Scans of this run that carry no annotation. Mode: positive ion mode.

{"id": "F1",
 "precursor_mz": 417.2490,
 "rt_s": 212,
 "x": [417.2507, 415.2468, 286.1578, 284.1966, 245.1876, 227.1183, 143.1169, 130.0638, 120.0789, 86.0935],
 "rel_int": [100, 42, 74, 50, 64, 51, 42, 39, 48, 59]}

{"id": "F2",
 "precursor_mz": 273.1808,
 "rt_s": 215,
 "x": [273.1824, 256.1769, 255.1708, 238.1624, 237.1606, 199.1808, 168.1393, 161.1356, 160.1324, 86.0943],
 "rel_int": [60, 15, 61, 26, 100, 14, 37, 20, 26, 48]}

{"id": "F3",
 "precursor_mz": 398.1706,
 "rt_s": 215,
 "x": [398.1718, 396.2465, 283.1101, 255.1111, 229.1564, 228.1194, 227.1174, 213.1238, 130.0628, 86.0937],
 "rel_int": [81, 21, 43, 26, 64, 17, 100, 76, 15, 25]}

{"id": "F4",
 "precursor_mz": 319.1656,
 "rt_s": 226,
 "x": [319.1665, 302.1566, 301.1552, 291.1693, 273.1607, 194.0815, 176.0705, 166.0863, 148.0750, 134.0590],
 "rel_int": [65, 19, 80, 25, 28, 94, 15, 100, 72, 12]}

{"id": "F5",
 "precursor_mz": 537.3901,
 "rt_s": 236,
 "x": [537.3908, 535.3783, 534.3226, 519.3793, 501.3683, 147.1132, 130.0848, 129.1008, 120.0805, 86.0939],
 "rel_int": [100, 11, 8, 12, 11, 9, 17, 11, 9, 7]}

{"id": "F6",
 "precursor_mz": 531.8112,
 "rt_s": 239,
 "x": [530.2971, 480.2781, 447.2596, 446.7584, 417.2476, 389.2561, 233.1662, 217.1344, 120.0786, 86.0940],
 "rel_int": [48, 31, 56, 100, 34, 28, 34, 41, 85, 50]}

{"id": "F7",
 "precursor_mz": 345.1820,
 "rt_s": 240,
 "x": [345.1862, 343.1653, 330.8320, 329.2237, 293.2132, 230.1165, 214.0904, 202.1263, 131.0491, 117.0343],
 "rel_int": [73, 31, 20, 18, 31, 100, 72, 38, 32, 46]}

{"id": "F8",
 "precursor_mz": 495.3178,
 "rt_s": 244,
 "x": [495.3220, 480.2827, 380.2577, 312.1937, 214.1246, 213.1232, 184.1330, 184.0732, 116.0682, 86.0951],
 "rel_int": [7, 5, 4, 15, 15, 100, 4, 14, 11, 5]}

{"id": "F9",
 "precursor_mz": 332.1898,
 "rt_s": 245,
 "x": [332.1904, 315.1629, 285.1837, 268.1802, 267.1752, 219.1370, 211.1469, 201.1260, 173.1327, 93.0721],
 "rel_int": [87, 26, 53, 44, 100, 29, 25, 37, 25, 42]}

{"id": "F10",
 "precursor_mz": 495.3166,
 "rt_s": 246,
 "x": [493.2917, 493.2509, 480.2741, 312.1962, 214.1272, 213.1227, 184.1339, 184.0739, 156.1437, 86.0938],
 "rel_int": [4, 4, 4, 12, 14, 100, 8, 7, 5, 8]}

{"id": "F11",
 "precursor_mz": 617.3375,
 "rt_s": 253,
 "x": [617.3423, 615.3179, 614.3288, 614.2684, 519.3790, 492.2493, 229.1522, 159.0875, 120.0810, 86.0941],
 "rel_int": [100, 39, 35, 27, 33, 21, 29, 46, 50, 58]}

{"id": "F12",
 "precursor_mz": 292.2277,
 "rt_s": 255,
 "x": [292.2283, 275.1984, 274.2083, 245.1027, 209.1514, 204.0909, 177.0801, 168.0975, 166.0819, 147.1134],
 "rel_int": [100, 13, 9, 11, 8, 8, 8, 15, 12, 14]}

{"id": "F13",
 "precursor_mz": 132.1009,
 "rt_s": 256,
 "x": [132.1001, 114.9691, 113.9642, 87.9877, 87.0973, 86.0939],
 "rel_int": [100, 8, 4, 3, 16, 62]}

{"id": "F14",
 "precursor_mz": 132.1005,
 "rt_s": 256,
 "x": [132.1014, 129.0648, 121.9581, 87.1023, 86.0943],
 "rel_int": [49, 5, 2, 5, 100]}

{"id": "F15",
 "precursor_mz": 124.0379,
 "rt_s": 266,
 "x": [124.0378, 107.0200],
 "rel_int": [100, 5]}

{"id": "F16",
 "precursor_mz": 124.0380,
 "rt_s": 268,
 "x": [124.0387, 115.9415, 106.0277, 80.0465, 78.0317],
 "rel_int": [100, 3, 3, 2, 3]}

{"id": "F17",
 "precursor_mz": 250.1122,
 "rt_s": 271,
 "x": [250.1133, 232.1231, 231.1387, 203.1407, 194.0444, 183.0504, 182.0499, 135.0400, 134.0398, 119.0369],
 "rel_int": [100, 7, 6, 18, 7, 15, 83, 4, 14, 4]}

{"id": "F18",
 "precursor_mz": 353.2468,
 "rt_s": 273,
 "x": [351.2131, 351.1712, 335.2329, 271.1724, 243.1453, 198.1405, 169.1023, 159.1161, 155.0836, 95.0848],
 "rel_int": [95, 90, 78, 68, 59, 57, 90, 63, 100, 60]}

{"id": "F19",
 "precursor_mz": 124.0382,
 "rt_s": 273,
 "x": [124.0384, 97.0970, 96.0377],
 "rel_int": [100, 2, 4]}

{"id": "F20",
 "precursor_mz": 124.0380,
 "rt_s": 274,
 "x": [124.0377, 80.0461],
 "rel_int": [100, 4]}

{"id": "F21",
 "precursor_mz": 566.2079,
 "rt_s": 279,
 "x": [545.2073, 544.1976, 543.1930, 525.1814, 446.2280, 445.2275, 429.2339, 427.2143, 411.2180, 409.2076],
 "rel_int": [31, 29, 100, 42, 25, 77, 21, 46, 23, 25]}

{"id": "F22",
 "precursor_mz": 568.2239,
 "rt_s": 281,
 "x": [546.2097, 545.2086, 528.1979, 527.1989, 509.1907, 447.2437, 430.2383, 429.2320, 411.2207, 393.2106],
 "rel_int": [29, 100, 21, 92, 19, 28, 17, 37, 45, 34]}

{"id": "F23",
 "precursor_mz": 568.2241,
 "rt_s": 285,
 "x": [546.2115, 545.2109, 528.2020, 527.1961, 509.1842, 447.2411, 429.2311, 412.2231, 411.2205, 393.2083],
 "rel_int": [35, 100, 24, 92, 17, 31, 43, 14, 76, 30]}

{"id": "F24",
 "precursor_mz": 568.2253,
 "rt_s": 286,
 "x": [547.2127, 546.2128, 545.2088, 528.1992, 527.1981, 509.1888, 447.2422, 429.2324, 411.2217, 393.2127],
 "rel_int": [8, 23, 100, 16, 55, 7, 16, 19, 34, 17]}

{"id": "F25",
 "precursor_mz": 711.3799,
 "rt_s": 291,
 "x": [711.3841, 708.7221, 708.3839, 375.2161, 301.1505, 261.1612, 245.1243, 243.1346, 120.0800, 86.0937],
 "rel_int": [97, 72, 83, 86, 100, 60, 73, 63, 87, 71]}

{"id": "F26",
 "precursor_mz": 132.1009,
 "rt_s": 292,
 "x": [132.1011, 126.9973, 122.0148, 113.9678, 86.0940, 80.9903],
 "rel_int": [100, 5, 4, 9, 83, 4]}

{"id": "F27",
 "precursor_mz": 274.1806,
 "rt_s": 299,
 "x": [257.1553, 255.2121, 250.1353, 241.1107, 229.1312, 223.1072, 177.0845, 173.0470, 119.0819, 95.0818],
 "rel_int": [100, 20, 73, 20, 31, 43, 31, 18, 19, 31]}

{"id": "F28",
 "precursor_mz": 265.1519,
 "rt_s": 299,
 "x": [263.1222, 237.0811, 235.8909, 233.1319, 224.1244, 215.1136, 206.1061, 187.1001, 169.0742, 81.0672],
 "rel_int": [37, 30, 29, 83, 100, 40, 30, 31, 27, 44]}

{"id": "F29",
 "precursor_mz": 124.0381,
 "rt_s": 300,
 "x": [124.0371, 113.9627],
 "rel_int": [100, 6]}

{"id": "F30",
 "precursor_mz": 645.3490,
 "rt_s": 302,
 "x": [645.3416, 643.3248, 500.2251, 485.2396, 371.2413, 257.0984, 183.1512, 180.1013, 144.0796, 120.0781],
 "rel_int": [58, 100, 51, 51, 63, 33, 29, 48, 32, 40]}

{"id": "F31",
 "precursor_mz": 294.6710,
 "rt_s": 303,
 "x": [293.1575, 275.2124, 235.1136, 232.1170, 223.1044, 215.1749, 205.0962, 164.0594, 115.9630, 99.0762],
 "rel_int": [40, 41, 84, 45, 100, 50, 94, 42, 42, 38]}

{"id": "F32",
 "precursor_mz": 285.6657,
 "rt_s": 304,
 "x": [272.1550, 263.1525, 260.1527, 251.1393, 242.1363, 233.1304, 224.1242, 215.1191, 206.1145, 171.0856],
 "rel_int": [39, 13, 27, 39, 45, 43, 100, 49, 21, 19]}

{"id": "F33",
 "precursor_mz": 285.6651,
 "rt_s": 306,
 "x": [274.1581, 272.1505, 263.1489, 260.1446, 251.1424, 242.1371, 233.1316, 224.1255, 215.1200, 206.1133],
 "rel_int": [20, 46, 36, 42, 55, 70, 63, 100, 52, 31]}

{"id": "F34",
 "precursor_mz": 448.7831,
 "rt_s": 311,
 "x": [447.2401, 437.2697, 429.2327, 428.2727, 419.2568, 410.2574, 401.2502, 391.2842, 373.2684, 355.2618],
 "rel_int": [100, 38, 34, 51, 36, 44, 45, 35, 49, 64]}

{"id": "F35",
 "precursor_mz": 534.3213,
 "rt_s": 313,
 "x": [534.3223, 531.3606, 516.3035, 483.2666, 465.2520, 447.2422, 311.2042, 284.1602, 238.1538, 120.0790],
 "rel_int": [100, 3, 3, 4, 11, 3, 4, 2, 3, 5]}

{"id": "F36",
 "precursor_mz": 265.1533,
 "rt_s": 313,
 "x": [255.1465, 250.1348, 242.1313, 241.1265, 233.1300, 232.1227, 224.1244, 223.1152, 214.1088, 191.1007],
 "rel_int": [17, 39, 53, 100, 23, 54, 69, 25, 21, 23]}

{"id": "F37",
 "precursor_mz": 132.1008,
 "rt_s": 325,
 "x": [132.0995, 115.0526, 113.9583, 104.1068, 88.0091, 86.0938],
 "rel_int": [100, 4, 11, 3, 3, 83]}

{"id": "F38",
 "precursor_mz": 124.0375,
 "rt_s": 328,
 "x": [124.0372, 95.0468],
 "rel_int": [100, 2]}

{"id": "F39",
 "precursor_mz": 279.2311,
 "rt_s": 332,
 "x": [279.2331, 263.1130, 261.1431, 259.1227, 232.1428, 223.1681, 220.2012, 209.1520, 164.1147, 95.0868],
 "rel_int": [100, 17, 20, 18, 17, 24, 17, 18, 15, 27]}

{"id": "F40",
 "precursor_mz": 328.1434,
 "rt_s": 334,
 "x": [328.1422, 313.1638, 311.2971, 305.1455, 298.1323, 268.1243, 239.1173, 238.1107, 215.1090, 208.1010],
 "rel_int": [100, 6, 13, 7, 47, 33, 13, 25, 11, 21]}

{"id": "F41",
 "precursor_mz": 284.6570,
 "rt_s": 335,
 "x": [282.1552, 271.1541, 253.1385, 250.1331, 241.1287, 232.1241, 224.1231, 223.1182, 214.1139, 205.1078],
 "rel_int": [15, 15, 29, 17, 30, 49, 26, 100, 17, 15]}

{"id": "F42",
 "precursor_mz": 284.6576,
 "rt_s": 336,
 "x": [262.1457, 253.1395, 250.1340, 244.1328, 241.1279, 233.1237, 232.1237, 223.1190, 214.1135, 205.1052],
 "rel_int": [22, 54, 26, 15, 100, 21, 96, 69, 61, 25]}

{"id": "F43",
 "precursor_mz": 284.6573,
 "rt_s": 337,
 "x": [271.1454, 262.1425, 259.1357, 253.1382, 241.1272, 232.1249, 223.1168, 214.1080, 205.1099, 167.0332],
 "rel_int": [38, 25, 18, 41, 60, 98, 100, 14, 25, 15]}

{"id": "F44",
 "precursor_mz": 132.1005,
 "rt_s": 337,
 "x": [132.1008, 113.9621, 87.0966, 86.0943],
 "rel_int": [100, 9, 8, 82]}

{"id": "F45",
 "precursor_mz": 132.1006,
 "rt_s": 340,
 "x": [132.1003, 122.0160, 113.9610, 102.9461, 91.0517, 87.0952, 86.0943],
 "rel_int": [100, 9, 6, 3, 6, 8, 80]}

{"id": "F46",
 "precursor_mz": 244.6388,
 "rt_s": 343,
 "x": [242.1348, 233.1319, 224.1257, 223.1211, 215.1192, 197.1011, 173.1324, 170.0765, 159.1215, 81.0665],
 "rel_int": [100, 83, 76, 11, 42, 15, 11, 16, 12, 24]}

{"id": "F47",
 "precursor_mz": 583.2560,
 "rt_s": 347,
 "x": [583.2567, 581.2672, 580.3698, 539.2333, 523.2334, 452.2053, 299.1373, 298.1264, 297.1232, 269.1289],
 "rel_int": [100, 3, 4, 3, 3, 3, 7, 10, 45, 3]}

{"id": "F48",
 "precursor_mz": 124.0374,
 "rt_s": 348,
 "x": [124.0376, 113.9637, 99.9455, 78.0347],
 "rel_int": [100, 4, 3, 4]}

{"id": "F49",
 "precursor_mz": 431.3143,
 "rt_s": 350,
 "x": [431.3102, 414.3091, 413.3059, 411.2874, 395.2628, 319.2211, 216.1736, 213.1649, 189.1706, 175.1236],
 "rel_int": [60, 20, 100, 12, 13, 13, 12, 30, 12, 12]}

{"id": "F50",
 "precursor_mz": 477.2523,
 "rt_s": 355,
 "x": [477.2487, 467.2722, 450.2617, 449.2573, 432.2479, 431.2487, 414.2444, 413.2372, 396.2285, 395.2290],
 "rel_int": [19, 5, 27, 100, 9, 46, 8, 18, 9, 8]}

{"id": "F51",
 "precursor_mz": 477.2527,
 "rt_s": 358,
 "x": [477.2517, 450.2626, 449.2574, 432.2477, 431.2512, 428.2958, 413.2376, 395.2228, 337.2571, 171.1182],
 "rel_int": [17, 27, 100, 11, 30, 14, 24, 12, 10, 11]}

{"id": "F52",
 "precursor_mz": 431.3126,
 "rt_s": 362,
 "x": [431.3155, 429.2549, 413.3051, 413.2622, 401.7709, 355.2623, 277.2203, 223.1573, 161.1296, 139.0479],
 "rel_int": [100, 39, 72, 27, 27, 35, 23, 24, 23, 24]}

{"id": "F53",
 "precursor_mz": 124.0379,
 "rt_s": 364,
 "x": [124.0376, 113.9618, 107.0466, 84.9560, 78.0307],
 "rel_int": [100, 2, 3, 4, 3]}

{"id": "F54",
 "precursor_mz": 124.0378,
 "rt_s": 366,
 "x": [124.0385, 122.0185, 113.9632, 109.9421, 91.9980, 84.9556, 78.0306],
 "rel_int": [100, 4, 5, 5, 8, 5, 5]}

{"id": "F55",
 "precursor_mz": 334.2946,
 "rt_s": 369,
 "x": [334.2960, 317.1628, 316.2872, 315.1165, 279.2389, 171.1195, 149.1321, 135.1201, 121.1059, 119.0819],
 "rel_int": [100, 10, 13, 12, 20, 10, 14, 10, 10, 13]}

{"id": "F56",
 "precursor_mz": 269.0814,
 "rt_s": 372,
 "x": [261.1537, 257.1236, 251.1444, 240.1355, 230.0361, 214.1783, 203.1042, 190.7989, 169.0199, 135.1205],
 "rel_int": [65, 73, 78, 70, 81, 100, 78, 89, 76, 70]}

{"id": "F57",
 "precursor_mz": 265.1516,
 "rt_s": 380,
 "x": [255.0812, 250.1521, 244.1235, 232.1097, 225.1042, 157.1003, 146.1046, 116.9352, 113.9603, 94.0749],
 "rel_int": [95, 55, 68, 100, 54, 68, 54, 50, 54, 55]}

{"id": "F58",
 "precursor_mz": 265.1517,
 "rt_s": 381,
 "x": [254.1425, 244.1182, 235.1163, 232.1504, 214.2670, 202.0839, 195.0700, 165.0716, 162.0541, 131.9777],
 "rel_int": [55, 100, 55, 58, 58, 61, 52, 50, 53, 75]}

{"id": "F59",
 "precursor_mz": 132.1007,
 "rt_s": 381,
 "x": [132.0998, 113.9545, 109.0296, 91.0520, 87.0960, 86.0938],
 "rel_int": [61, 4, 5, 5, 3, 100]}

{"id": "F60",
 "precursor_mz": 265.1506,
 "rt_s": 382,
 "x": [263.1487, 257.8521, 257.0854, 252.1351, 245.1410, 244.1228, 236.1129, 234.8270, 203.0221, 191.1031],
 "rel_int": [74, 49, 40, 57, 66, 100, 57, 39, 40, 39]}

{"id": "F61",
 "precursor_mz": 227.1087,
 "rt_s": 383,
 "x": [227.1060, 217.1038, 194.0740, 184.9477, 167.0915, 144.0837, 142.0476, 139.9828, 136.0527, 121.0610],
 "rel_int": [100, 8, 6, 6, 7, 7, 5, 5, 11, 9]}

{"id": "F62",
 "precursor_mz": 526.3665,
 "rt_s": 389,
 "x": [526.3589, 385.3475, 368.3423, 367.3383, 215.1803, 203.1774, 161.1294, 142.0256, 133.1037, 121.1002],
 "rel_int": [6, 17, 5, 12, 6, 6, 6, 100, 7, 5]}

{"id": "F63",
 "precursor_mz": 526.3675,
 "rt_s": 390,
 "x": [385.3485, 367.3337, 283.2408, 215.1802, 203.1838, 149.1290, 142.0253, 135.1141, 133.1031, 121.1036],
 "rel_int": [23, 27, 6, 6, 6, 10, 100, 9, 7, 7]}

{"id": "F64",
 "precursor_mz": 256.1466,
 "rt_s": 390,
 "x": [245.1387, 239.1822, 239.1496, 233.1293, 232.1209, 224.1227, 215.1158, 206.1112, 203.0598, 107.0827],
 "rel_int": [13, 11, 11, 100, 15, 53, 21, 22, 14, 13]}

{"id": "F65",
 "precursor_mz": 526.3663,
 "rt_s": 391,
 "x": [505.3355, 386.3505, 385.3529, 201.1584, 161.1351, 147.1154, 142.0251, 135.1141, 133.1022, 121.0984],
 "rel_int": [6, 6, 26, 8, 6, 8, 100, 6, 6, 10]}

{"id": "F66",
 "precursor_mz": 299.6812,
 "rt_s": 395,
 "x": [277.1640, 268.1638, 265.1549, 256.1504, 247.1426, 238.1412, 229.1334, 215.1181, 196.1091, 185.1304],
 "rel_int": [11, 11, 56, 100, 55, 13, 9, 12, 13, 9]}

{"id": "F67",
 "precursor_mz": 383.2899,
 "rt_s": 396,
 "x": [367.2985, 337.2545, 329.2502, 287.1996, 243.2190, 173.1304, 171.1195, 159.1140, 101.0562, 81.0688],
 "rel_int": [65, 85, 100, 62, 66, 83, 71, 71, 63, 81]}

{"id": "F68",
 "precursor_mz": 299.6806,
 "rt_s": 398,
 "x": [282.2824, 276.8450, 268.1618, 265.1582, 256.1494, 247.1452, 238.1402, 229.1344, 215.1191, 133.1038],
 "rel_int": [14, 13, 28, 100, 85, 42, 22, 19, 14, 13]}

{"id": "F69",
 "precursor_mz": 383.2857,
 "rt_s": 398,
 "x": [383.2845, 365.2711, 363.2477, 347.2566, 329.2458, 215.1393, 187.1497, 159.1199, 137.1282, 133.1003],
 "rel_int": [100, 9, 8, 8, 9, 8, 8, 9, 7, 9]}

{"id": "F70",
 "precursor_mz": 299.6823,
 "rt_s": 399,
 "x": [284.2920, 282.2778, 270.2778, 265.1595, 256.1534, 244.1523, 229.1384, 224.1276, 215.1215, 95.0806],
 "rel_int": [23, 71, 26, 60, 100, 24, 29, 28, 37, 34]}

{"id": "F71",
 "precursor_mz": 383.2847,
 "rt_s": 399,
 "x": [381.2546, 367.2480, 347.2601, 345.2436, 329.2503, 261.0544, 251.1789, 213.1535, 149.1304, 95.0854],
 "rel_int": [100, 78, 97, 59, 64, 60, 62, 68, 76, 67]}

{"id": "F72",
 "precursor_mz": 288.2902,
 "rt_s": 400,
 "x": [288.2915, 270.2763, 268.1514, 263.1501, 240.2751, 235.2467, 231.1514, 202.1200, 147.1081, 97.0965],
 "rel_int": [100, 64, 19, 9, 23, 9, 9, 9, 8, 15]}

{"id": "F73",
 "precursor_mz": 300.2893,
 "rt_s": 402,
 "x": [300.2913, 287.1254, 282.2816, 282.1573, 270.0707, 256.1513, 211.1527, 190.0959, 185.0847, 175.1421],
 "rel_int": [100, 8, 12, 8, 13, 9, 11, 9, 9, 9]}

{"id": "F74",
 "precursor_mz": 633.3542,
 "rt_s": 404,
 "x": [633.3561, 631.3832, 612.4282, 467.2644, 444.3016, 318.3010, 299.2640, 274.1071, 145.0609, 85.0240],
 "rel_int": [100, 11, 6, 6, 5, 12, 6, 6, 6, 8]}

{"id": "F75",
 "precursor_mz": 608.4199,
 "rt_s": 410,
 "x": [608.4197, 467.2690, 450.2593, 449.2558, 432.2510, 431.2474, 413.2377, 395.2277, 358.2808, 357.2793],
 "rel_int": [95, 13, 12, 51, 13, 43, 26, 14, 24, 100]}

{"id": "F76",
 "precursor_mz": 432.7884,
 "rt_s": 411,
 "x": [431.2482, 421.7811, 421.2794, 413.2355, 412.7770, 412.2747, 403.2688, 395.2250, 358.2839, 357.2805],
 "rel_int": [64, 26, 68, 51, 43, 85, 24, 23, 22, 100]}

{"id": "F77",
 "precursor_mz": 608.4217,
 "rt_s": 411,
 "x": [608.4194, 467.2667, 449.2583, 447.2417, 432.2552, 431.2458, 413.2365, 395.2259, 358.2817, 357.2798],
 "rel_int": [100, 14, 46, 11, 9, 34, 32, 18, 24, 89]}

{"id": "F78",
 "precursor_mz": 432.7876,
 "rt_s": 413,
 "x": [431.2454, 421.7867, 421.2798, 415.3193, 414.2460, 413.2392, 412.7766, 412.2733, 395.2206, 357.2791],
 "rel_int": [47, 16, 44, 15, 14, 49, 37, 92, 19, 100]}

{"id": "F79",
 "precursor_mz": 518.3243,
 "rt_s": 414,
 "x": [518.3246, 516.3044, 515.3350, 501.2988, 500.3135, 264.2669, 252.2690, 184.0730, 124.9992, 104.1047],
 "rel_int": [100, 6, 7, 14, 7, 26, 6, 93, 8, 25]}

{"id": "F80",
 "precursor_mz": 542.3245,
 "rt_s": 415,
 "x": [542.3247, 540.3028, 524.3139, 481.2355, 258.1098, 221.1541, 185.0780, 184.0736, 124.9984, 104.1057],
 "rel_int": [100, 8, 3, 5, 5, 3, 4, 78, 12, 28]}

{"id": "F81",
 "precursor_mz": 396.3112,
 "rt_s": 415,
 "x": [396.3113, 394.2686, 358.2748, 357.2789, 221.1522, 195.1404, 135.1126, 133.0987, 133.0597, 85.0247],
 "rel_int": [100, 10, 18, 29, 8, 10, 8, 11, 10, 20]}

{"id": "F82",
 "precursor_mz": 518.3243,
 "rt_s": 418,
 "x": [518.3265, 516.3077, 500.3141, 457.2361, 311.2598, 184.0728, 146.9831, 124.9994, 104.1051, 86.0960],
 "rel_int": [100, 33, 8, 15, 5, 64, 5, 5, 27, 5]}

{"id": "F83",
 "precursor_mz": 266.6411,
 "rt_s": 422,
 "x": [226.0601, 225.1356, 216.9841, 184.0721, 158.0375, 155.0697, 154.9373, 147.0022, 124.9980, 118.9201],
 "rel_int": [100, 23, 26, 40, 35, 26, 31, 23, 42, 22]}

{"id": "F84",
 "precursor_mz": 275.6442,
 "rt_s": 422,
 "x": [266.1324, 263.1654, 256.0020, 247.1256, 234.1388, 195.0691, 184.0694, 165.0547, 163.1378, 83.0826],
 "rel_int": [62, 68, 92, 66, 62, 66, 64, 91, 60, 100]}

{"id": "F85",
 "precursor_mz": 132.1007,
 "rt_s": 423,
 "x": [132.1012, 86.0938],
 "rel_int": [76, 100]}

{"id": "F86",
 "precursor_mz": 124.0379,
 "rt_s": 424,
 "x": [124.0373, 115.9598, 113.9624, 97.0761, 80.0460],
 "rel_int": [100, 8, 9, 4, 6]}

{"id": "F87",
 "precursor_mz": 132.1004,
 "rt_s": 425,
 "x": [132.1017, 118.0322, 118.0143, 104.0066, 101.0184, 87.0969, 86.0947],
 "rel_int": [100, 8, 6, 14, 6, 5, 88]}

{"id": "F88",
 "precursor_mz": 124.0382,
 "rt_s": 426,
 "x": [124.0365, 113.9571, 83.0579],
 "rel_int": [100, 5, 4]}

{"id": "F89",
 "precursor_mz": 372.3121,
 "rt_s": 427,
 "x": [372.3115, 357.2787, 356.2645, 355.2639, 313.2398, 268.2257, 211.2067, 144.1015, 106.0458, 85.0261],
 "rel_int": [100, 9, 2, 4, 7, 2, 2, 3, 2, 25]}

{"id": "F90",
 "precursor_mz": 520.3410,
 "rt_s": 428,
 "x": [520.3404, 185.0761, 184.0732, 124.9986],
 "rel_int": [72, 6, 100, 5]}

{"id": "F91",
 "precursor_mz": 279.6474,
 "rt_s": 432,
 "x": [243.1293, 240.0999, 236.9843, 183.0322, 165.9808, 137.0970, 124.9982, 104.1061, 86.0919, 81.0677],
 "rel_int": [36, 100, 21, 19, 20, 26, 21, 29, 51, 31]}

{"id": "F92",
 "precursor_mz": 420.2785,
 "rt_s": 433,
 "x": [420.2771, 389.2288, 383.2976, 286.2451, 285.2420, 210.0804, 179.0365, 174.0583, 134.0233, 95.0831],
 "rel_int": [100, 5, 7, 10, 70, 15, 13, 6, 11, 4]}

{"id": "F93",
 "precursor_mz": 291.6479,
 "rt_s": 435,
 "x": [284.2005, 247.0020, 241.1041, 240.0962, 201.0089, 184.0738, 175.0957, 121.0930, 118.9154, 86.0934],
 "rel_int": [32, 32, 39, 81, 32, 100, 34, 35, 36, 51]}

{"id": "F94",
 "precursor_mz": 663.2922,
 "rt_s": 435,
 "x": [663.2926, 645.2703, 339.2747, 338.2767, 337.2747, 309.0119, 247.0578, 229.0534, 173.0239, 155.0098],
 "rel_int": [26, 5, 6, 35, 100, 6, 11, 6, 7, 29]}

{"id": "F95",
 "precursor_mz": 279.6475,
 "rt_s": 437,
 "x": [240.1003, 198.9659, 192.9587, 184.0729, 180.9563, 167.0419, 166.0591, 162.9453, 136.9291, 104.1050],
 "rel_int": [26, 35, 26, 100, 26, 31, 27, 25, 47, 59]}

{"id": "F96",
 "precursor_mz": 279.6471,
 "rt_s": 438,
 "x": [271.1429, 240.1026, 184.0717, 180.9539, 162.9476, 154.9416, 124.9980, 104.1053, 86.0944, 81.0685],
 "rel_int": [37, 49, 100, 34, 38, 39, 85, 98, 54, 46]}

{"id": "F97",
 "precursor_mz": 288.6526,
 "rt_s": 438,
 "x": [271.1259, 255.9981, 255.0661, 240.0983, 228.9750, 184.0714, 146.0084, 145.0470, 86.0942, 81.0688],
 "rel_int": [39, 47, 44, 100, 39, 63, 37, 49, 42, 39]}

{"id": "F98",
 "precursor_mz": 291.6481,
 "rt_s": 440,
 "x": [255.1348, 198.9698, 184.0718, 181.0250, 180.9560, 167.0440, 162.9486, 112.9902, 104.1059, 86.0943],
 "rel_int": [33, 28, 100, 23, 58, 23, 20, 38, 56, 20]}

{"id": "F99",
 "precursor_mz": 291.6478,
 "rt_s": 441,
 "x": [283.1459, 210.9654, 198.9634, 184.0723, 180.9588, 162.9470, 154.9441, 136.9321, 118.9198, 104.1052],
 "rel_int": [17, 18, 17, 100, 17, 53, 23, 51, 33, 39]}

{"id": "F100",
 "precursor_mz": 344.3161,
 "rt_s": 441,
 "x": [344.3167, 326.3098, 301.2953, 300.2896, 283.2843, 282.2802, 270.2784, 254.2825, 252.2700, 88.0732],
 "rel_int": [100, 2, 9, 41, 4, 33, 7, 3, 4, 7]}

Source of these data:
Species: Mus musculus
Mass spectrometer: maXis
Study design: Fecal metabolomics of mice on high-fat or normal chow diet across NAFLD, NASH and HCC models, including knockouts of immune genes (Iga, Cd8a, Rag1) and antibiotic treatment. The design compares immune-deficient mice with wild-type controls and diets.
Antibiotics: none
Treatment: high-fat diet
Strain: C57Bl/6
Health: NASH, HCC, no IgA
Genotype: Iga knockout
Time: 11 months
Material: feces
Method: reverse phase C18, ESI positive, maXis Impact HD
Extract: ethanol-water (9:1)
Dataset: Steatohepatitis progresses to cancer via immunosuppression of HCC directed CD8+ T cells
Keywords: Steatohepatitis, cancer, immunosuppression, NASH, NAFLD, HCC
